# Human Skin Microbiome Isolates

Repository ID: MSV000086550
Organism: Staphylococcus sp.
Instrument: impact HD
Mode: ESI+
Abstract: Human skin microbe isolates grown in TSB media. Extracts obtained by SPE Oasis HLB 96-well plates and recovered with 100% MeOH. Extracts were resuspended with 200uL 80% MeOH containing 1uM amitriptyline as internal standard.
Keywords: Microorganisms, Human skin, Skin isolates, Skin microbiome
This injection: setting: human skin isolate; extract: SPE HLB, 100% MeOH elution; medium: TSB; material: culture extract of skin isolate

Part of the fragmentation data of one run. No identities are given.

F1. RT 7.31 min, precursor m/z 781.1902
223.052 4
224.052 5
284.998 7
285.998 5
286.992 4
299.049 7
300.056 6
301.048 8
355.061 13
356.062 11
357.063 13
359.023 5
360.022 6
361.018 7
431.079 5
551.329 7
607.397 5
781.190 100

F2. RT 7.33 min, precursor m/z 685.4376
685.319 1
685.438 100

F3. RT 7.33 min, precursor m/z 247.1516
107.032 12
120.055 4
124.060 100
125.063 8
148.063 26
149.064 4
154.052 5
165.091 10

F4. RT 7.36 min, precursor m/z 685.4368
311.284 1
685.437 100

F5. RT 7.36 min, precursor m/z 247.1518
83.029 3
98.029 4
107.031 6
120.054 12
124.060 100
125.063 7
148.063 30
165.091 9
189.095 3

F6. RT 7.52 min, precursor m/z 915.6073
299.246 1
327.276 1
645.349 6
646.345 2
673.380 3
674.380 2
915.607 100

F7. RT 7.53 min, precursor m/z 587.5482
80.914 4
437.188 6
545.363 3
558.013 8
584.272 4
585.325 3
586.045 3
587.547 100

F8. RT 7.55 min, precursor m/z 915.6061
195.083 1
300.246 1
645.351 5
646.352 2
647.374 1
673.379 4
855.208 1
913.511 1
915.608 100

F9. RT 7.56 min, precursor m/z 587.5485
437.186 3
558.010 10
584.276 2
586.048 2
587.548 100

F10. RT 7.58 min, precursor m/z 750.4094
693.346 3
709.381 100
710.384 52
711.383 62
712.386 21

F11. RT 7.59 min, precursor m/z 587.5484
190.884 3
393.960 3
437.192 5
438.202 3
558.014 10
585.441 4
586.046 5
587.549 100

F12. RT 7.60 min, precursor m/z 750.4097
709.382 100
710.385 51
711.381 51
712.383 26
713.382 3

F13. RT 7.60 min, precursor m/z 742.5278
194.983 14
255.217 31
256.222 4
283.251 100
284.254 25
285.257 5
311.282 31
312.282 15
340.313 38
341.318 13
352.273 5
368.343 9
369.350 7
380.308 14
381.308 4
618.549 8
619.545 7
742.525 60

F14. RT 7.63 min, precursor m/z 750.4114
709.382 100
710.385 52
711.381 57
712.389 24
713.391 3

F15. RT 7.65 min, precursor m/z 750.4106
693.353 3
709.383 100
710.387 57
711.385 58
712.385 23
713.390 4

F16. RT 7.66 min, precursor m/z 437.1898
80.916 5
229.140 11
435.213 11
437.188 100

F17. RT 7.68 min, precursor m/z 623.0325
125.965 5
269.923 5
289.931 7
329.947 6
331.944 14
351.952 9
393.965 25
413.970 14
415.967 13
455.982 17
457.979 5
475.990 22
477.985 34
478.986 5
540.005 100
541.005 11
558.015 29
623.031 81

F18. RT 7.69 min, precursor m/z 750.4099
709.382 100
710.386 54
711.381 53
712.385 23
713.385 4

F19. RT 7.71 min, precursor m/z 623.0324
125.965 5
269.923 5
289.932 8
290.915 5
331.944 12
351.951 7
353.947 5
393.965 24
413.971 16
415.966 13
455.983 19
457.979 6
475.990 26
477.986 40
540.004 100
541.005 10
558.015 35
623.032 89

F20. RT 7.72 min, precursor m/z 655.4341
283.254 4
311.285 3
443.290 4
445.267 23
446.269 4
460.290 80
461.294 25
462.300 6
478.302 4
537.477 2
655.433 100

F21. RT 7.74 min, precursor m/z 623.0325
289.931 6
329.949 5
331.943 12
351.952 11
353.949 5
373.957 6
393.964 26
413.973 14
415.967 13
455.983 19
457.979 9
475.991 24
477.986 41
540.003 100
541.009 8
558.017 37
559.018 5
623.032 94

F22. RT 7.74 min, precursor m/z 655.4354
445.266 21
446.273 8
460.291 95
461.293 30
462.299 6
655.434 100

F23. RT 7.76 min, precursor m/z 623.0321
269.923 7
289.931 7
290.916 4
331.945 14
351.949 10
353.944 6
393.964 23
395.958 6
413.971 16
415.967 12
455.983 20
457.980 8
475.990 25
477.985 36
540.004 100
541.007 10
558.014 33
623.032 90

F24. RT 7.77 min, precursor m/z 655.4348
255.122 3
283.254 3
417.233 2
443.289 3
445.267 21
446.274 6
460.291 75
461.295 30
462.307 4
478.299 3
655.436 100

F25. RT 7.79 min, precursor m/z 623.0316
125.966 5
289.932 6
331.943 13
351.952 8
352.936 4
393.963 22
395.961 4
413.971 16
415.967 11
455.982 16
457.979 7
475.989 22
477.985 39
478.985 4
540.004 94
541.006 9
558.014 33
623.032 100

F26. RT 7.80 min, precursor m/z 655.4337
417.235 3
445.267 22
446.270 7
460.290 77
461.296 24
462.299 4
478.303 2
655.434 100

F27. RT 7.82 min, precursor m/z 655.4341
228.135 5
255.121 5
283.251 7
311.279 6
417.235 3
445.268 24
446.270 14
460.290 100
461.295 34
462.298 4
478.303 4
655.435 100

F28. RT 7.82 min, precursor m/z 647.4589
147.093 5
189.146 6
291.102 12
329.156 2
347.169 17
348.172 3
385.217 3
403.230 6
441.286 16
442.294 6
535.335 2
587.005 2
591.397 3
609.414 3
647.461 100

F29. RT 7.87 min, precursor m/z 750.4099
709.383 100
710.386 56
711.383 59
712.384 22
713.393 4

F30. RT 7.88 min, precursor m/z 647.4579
147.093 6
189.143 2
235.041 2
291.104 8
347.168 15
348.173 3
385.224 3
403.230 2
441.289 24
442.288 6
546.456 2
591.402 4
608.420 8
609.420 2
647.461 100

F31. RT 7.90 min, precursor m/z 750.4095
709.383 100
710.386 48
711.383 55
712.385 20
713.390 3

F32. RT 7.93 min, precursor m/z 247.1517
83.027 4
107.030 10
124.060 100
125.064 7
148.063 23
165.092 8

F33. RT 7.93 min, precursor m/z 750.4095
709.382 100
710.385 53
711.382 55
712.384 19

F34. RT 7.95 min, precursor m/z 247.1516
107.031 7
124.061 100
125.064 6
148.063 20
165.091 11

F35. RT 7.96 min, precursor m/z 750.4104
283.249 3
709.381 100
710.385 52
711.381 54
712.384 21

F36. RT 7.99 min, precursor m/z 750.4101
283.250 4
311.285 6
709.381 100
710.385 49
711.381 54
712.386 21
713.384 3

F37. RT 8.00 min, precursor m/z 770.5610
90.945 5
194.983 16
226.935 5
283.250 100
284.259 19
285.261 6
311.284 92
312.287 23
340.310 47
341.313 7
368.342 36
369.344 6
380.309 5
408.334 8
646.576 9
767.158 9
768.155 7
770.558 75

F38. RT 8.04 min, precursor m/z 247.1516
83.029 5
107.032 12
124.060 100
125.065 4
148.063 25
165.093 8

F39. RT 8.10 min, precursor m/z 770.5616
132.962 7
194.984 10
218.902 5
226.934 5
283.251 85
284.258 21
311.284 100
312.287 28
340.312 56
341.314 12
368.343 30
369.349 6
380.302 6
408.341 15
437.188 5
646.576 13
770.561 69

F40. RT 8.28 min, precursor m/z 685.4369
685.436 100

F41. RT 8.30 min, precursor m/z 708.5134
107.940 4
158.943 5
216.906 5
226.933 5
439.200 16
494.993 5
495.263 75
496.269 19
551.326 100
552.333 22
553.328 6
607.391 97
608.392 37
609.401 7
663.454 57
664.459 27
665.455 5
705.451 7

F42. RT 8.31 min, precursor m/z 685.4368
685.436 100

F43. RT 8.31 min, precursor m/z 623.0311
125.965 4
289.930 5
329.948 4
331.945 9
351.952 6
373.958 4
393.964 19
395.959 5
413.971 12
415.965 13
455.981 16
457.981 7
475.988 17
477.986 35
540.004 100
541.005 10
558.014 26
623.032 84

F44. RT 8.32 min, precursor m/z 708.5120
90.944 4
226.944 3
437.187 4
439.200 18
440.198 4
495.265 70
496.263 24
497.266 9
551.327 100
552.331 30
553.339 4
607.392 82
608.395 44
609.398 9
663.452 51
664.458 20
665.467 6
705.346 4

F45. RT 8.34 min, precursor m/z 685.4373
685.437 100

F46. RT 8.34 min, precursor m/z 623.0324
287.937 6
289.930 8
290.916 6
331.944 9
351.951 11
352.938 5
393.963 21
413.970 17
415.968 15
455.983 22
457.978 6
475.990 20
477.986 36
478.991 5
540.003 99
541.006 14
558.015 34
623.032 100

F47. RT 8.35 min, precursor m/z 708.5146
90.945 4
216.906 6
226.935 6
311.286 5
437.190 5
439.203 20
495.264 75
496.271 15
497.267 5
551.328 100
552.331 36
553.339 6
607.394 86
608.396 38
609.399 15
663.452 72
664.462 33
665.456 6

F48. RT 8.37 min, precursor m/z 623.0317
125.964 6
287.936 4
289.929 9
291.930 6
311.937 6
331.942 12
351.952 7
393.963 23
413.971 16
415.967 12
455.982 18
457.978 7
475.989 24
477.986 37
540.005 100
541.004 11
558.015 32
623.032 87

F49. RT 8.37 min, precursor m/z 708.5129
226.933 3
439.194 18
440.203 5
495.265 100
496.266 29
497.270 9
551.326 92
552.330 48
553.331 8
607.393 97
608.394 39
609.403 8
663.455 76
664.458 34
665.462 7
687.474 4
705.367 4

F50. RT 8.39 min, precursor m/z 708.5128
90.946 4
226.935 3
439.200 17
440.205 4
495.263 97
496.268 31
551.324 100
552.329 41
553.334 8
607.390 92
608.392 39
609.397 10
663.457 57
664.457 35
665.467 9
706.486 3

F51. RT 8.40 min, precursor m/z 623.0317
269.921 5
289.934 5
309.939 6
329.946 5
331.944 11
333.938 6
351.953 8
393.963 13
395.961 5
413.967 9
415.967 12
455.980 15
475.988 19
477.986 31
540.004 100
541.008 8
558.014 27
623.030 98

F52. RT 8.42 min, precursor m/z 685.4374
685.437 100

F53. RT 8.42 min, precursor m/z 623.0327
289.930 6
331.942 11
351.948 8
373.958 5
393.964 26
413.972 11
415.964 12
455.984 19
475.990 17
477.985 38
478.988 4
540.004 98
541.003 14
558.012 34
623.031 100

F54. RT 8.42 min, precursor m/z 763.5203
101.041 100
102.043 15
102.099 5
226.936 12
495.259 5
551.326 6
607.386 5
663.448 6

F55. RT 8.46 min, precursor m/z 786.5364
90.944 5
105.040 17
122.069 31
123.065 5
124.060 100
125.059 15
158.940 6
226.936 7
495.259 28
496.269 16
551.329 37
552.333 17
607.394 27
608.396 16
663.455 40
664.458 23
665.457 5
784.130 5

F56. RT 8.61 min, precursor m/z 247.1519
107.031 10
124.060 100
125.062 4
148.063 31
165.092 7

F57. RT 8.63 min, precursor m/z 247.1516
83.027 3
107.032 11
124.060 100
125.065 6
148.063 23
165.091 9

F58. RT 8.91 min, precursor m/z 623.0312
125.965 7
226.933 6
269.921 6
289.932 7
331.946 18
351.953 10
352.940 6
393.965 24
413.973 16
415.964 12
455.985 17
457.986 5
475.988 24
477.984 27
540.005 100
541.009 9
558.015 41
623.032 84

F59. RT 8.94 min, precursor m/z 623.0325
158.941 4
216.903 4
226.935 6
289.929 5
309.945 4
331.943 11
351.953 5
393.963 21
413.968 16
415.969 14
455.984 18
457.978 7
475.991 22
477.986 39
478.984 5
540.005 100
558.016 24
623.032 85

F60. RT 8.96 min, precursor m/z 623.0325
158.942 8
226.935 6
289.932 9
290.916 6
331.942 11
351.948 12
353.946 6
393.965 19
413.973 8
415.967 16
455.985 20
475.989 24
477.986 29
540.002 98
541.000 11
558.018 26
620.709 9
623.032 100

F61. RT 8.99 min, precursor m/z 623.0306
289.931 12
331.944 16
333.938 8
351.950 9
352.937 6
393.964 27
413.968 15
415.967 12
455.984 17
457.975 8
475.990 22
477.986 35
540.003 100
541.002 10
558.019 31
559.012 6
620.704 7
623.030 89

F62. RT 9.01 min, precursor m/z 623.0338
158.941 7
226.935 11
289.933 8
290.915 8
331.944 10
351.952 7
393.966 19
413.971 15
415.964 12
455.983 16
457.976 6
475.993 19
477.983 34
478.982 6
540.003 100
541.001 7
558.015 37
623.033 99

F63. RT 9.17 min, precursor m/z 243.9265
107.032 7
124.061 100
148.063 21
165.091 11
189.094 4

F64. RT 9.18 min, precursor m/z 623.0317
269.926 6
289.931 7
331.945 11
351.951 8
353.950 6
393.962 20
395.961 5
413.970 13
415.967 9
416.955 4
455.983 17
457.978 7
475.987 21
477.985 41
540.004 100
541.005 10
558.015 36
623.030 94

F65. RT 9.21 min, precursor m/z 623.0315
269.923 5
289.929 6
329.945 6
331.944 11
351.951 6
353.950 5
373.959 6
393.963 24
413.970 10
415.968 12
455.982 17
457.977 8
475.989 23
477.985 37
540.003 98
541.010 11
558.014 33
623.031 100

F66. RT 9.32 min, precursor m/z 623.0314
289.931 6
331.945 13
351.952 8
393.963 20
413.970 13
415.968 10
455.982 19
475.989 18
477.985 42
540.004 100
541.008 13
558.015 35
623.031 95

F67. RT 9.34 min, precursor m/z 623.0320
269.922 5
289.930 9
331.944 16
351.950 10
353.945 6
393.965 25
395.962 5
413.971 13
415.966 14
455.983 23
457.978 7
475.990 27
477.984 38
478.981 6
540.004 100
541.006 11
558.015 37
623.032 88

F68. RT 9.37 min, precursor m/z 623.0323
289.932 6
291.925 5
329.948 4
331.944 11
351.951 9
353.946 4
373.956 6
393.964 21
413.970 13
415.967 12
455.983 17
457.981 6
475.989 22
477.986 40
540.004 100
541.008 9
558.015 30
623.033 78

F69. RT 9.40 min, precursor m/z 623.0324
125.965 5
287.935 5
289.931 8
290.914 5
331.944 13
351.950 11
353.947 5
393.963 24
413.970 16
415.967 17
455.984 18
457.979 7
475.990 23
477.985 38
540.004 100
541.007 11
558.016 31
623.032 87

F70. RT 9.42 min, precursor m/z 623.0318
289.931 6
329.949 5
331.943 11
333.940 5
351.952 10
393.964 20
395.960 5
413.971 14
415.967 14
455.983 18
457.980 7
475.991 21
477.985 35
478.981 4
540.004 100
541.005 9
558.015 30
623.032 86

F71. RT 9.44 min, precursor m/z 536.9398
70.031 30
84.048 15
115.060 7
120.054 23
129.076 35
136.051 17
169.112 27
197.109 16
217.115 14
226.138 17
245.114 14
258.133 10
261.112 8
263.125 100
264.131 24
326.160 12
389.178 15
489.238 9

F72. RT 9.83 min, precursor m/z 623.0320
269.923 5
289.932 8
331.944 13
333.940 5
351.952 7
353.947 5
373.957 5
393.964 22
413.971 14
415.966 14
455.982 19
457.978 6
475.990 22
477.986 38
540.004 100
541.006 9
558.015 31
623.032 89

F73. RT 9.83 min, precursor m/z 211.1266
70.031 57
86.064 26
98.030 74
114.064 45
116.986 24
122.996 42
127.059 18
130.976 14
132.982 18
134.998 54
138.103 93
146.949 18
153.044 14
154.051 100
155.132 39
164.960 14
183.129 38
211.126 86

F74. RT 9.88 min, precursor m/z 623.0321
289.932 8
291.926 5
331.944 12
351.952 9
353.948 5
373.957 5
393.964 22
395.960 5
413.970 14
415.967 15
455.983 19
457.981 7
475.991 23
477.986 37
540.004 100
541.008 9
558.016 34
623.032 84
